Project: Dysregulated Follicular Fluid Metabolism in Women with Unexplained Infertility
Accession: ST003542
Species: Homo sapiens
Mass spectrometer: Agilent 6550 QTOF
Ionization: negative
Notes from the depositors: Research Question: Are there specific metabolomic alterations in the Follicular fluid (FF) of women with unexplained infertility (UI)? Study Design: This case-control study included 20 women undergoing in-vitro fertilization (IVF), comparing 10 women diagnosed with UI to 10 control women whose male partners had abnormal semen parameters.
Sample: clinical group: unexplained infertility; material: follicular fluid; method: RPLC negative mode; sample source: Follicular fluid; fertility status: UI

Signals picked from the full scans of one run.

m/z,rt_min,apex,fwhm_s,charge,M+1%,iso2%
715.0241,9.27,2.2e3,83,-,-,-
645.3031,9.27,2.1e3,26,-,-,-
539.3383,9.27,1.7e3,19,-,-,-
650.2245,9.27,1.7e3,57,-,-,-
344.9972,9.27,1.5e3,46,-,-,-
381.2311,9.34,3.3e3,39,-,-,-
397.2042,9.34,3.1e3,79,-,-,-
363.2110,9.34,2.9e3,22,-,-,-
335.2337,9.34,2.8e3,22,-,-,-
834.5320,9.34,2.8e3,35,1,62,-
451.0040,9.34,2.5e3,27,-,-,-
435.3117,9.34,2.3e3,42,-,-,-
753.0251,9.34,2.2e3,27,-,-,-
401.0013,9.34,2.2e3,40,-,-,-
425.3311,9.34,1.9e3,26,-,-,-
646.2173,9.34,1.9e3,58,-,-,-
154.9922,9.34,1.7e3,30,-,-,-
648.2160,9.34,1.7e3,19,-,-,-
490.3304,9.39,3.3e3,31,-,-,-
307.1943,9.39,3.2e3,30,-,-,-
491.2851,9.39,2.9e3,35,-,-,-
479.3367,9.39,2.7e3,35,-,-,-
457.3489,9.39,2.6e3,26,-,-,-
425.2607,9.39,2.4e3,27,-,-,-
332.9961,9.39,2.3e3,31,-,-,-
520.3373,9.39,2.2e3,23,-,-,-
413.3007,9.39,2.2e3,30,-,-,-
348.9962,9.39,2.0e3,70,-,-,-
269.2476,9.39,2.0e3,14,-,-,-
741.0305,9.39,1.7e3,75,-,-,-
469.2881,9.39,1.6e3,24,-,-,-
260.9964,9.39,1.6e3,63,-,-,-
305.2471,9.46,2.5e3,43,-,-,-
393.3006,9.46,2.5e3,24,-,-,-
218.9884,9.46,2.0e3,178,-,-,-
731.0248,9.46,2.0e3,79,-,-,-
306.9967,9.46,1.9e3,82,-,-,-
256.9854,9.46,1.8e3,34,-,-,-
388.9997,9.46,1.8e3,51,-,-,-
616.3591,9.46,1.8e3,19,-,-,-
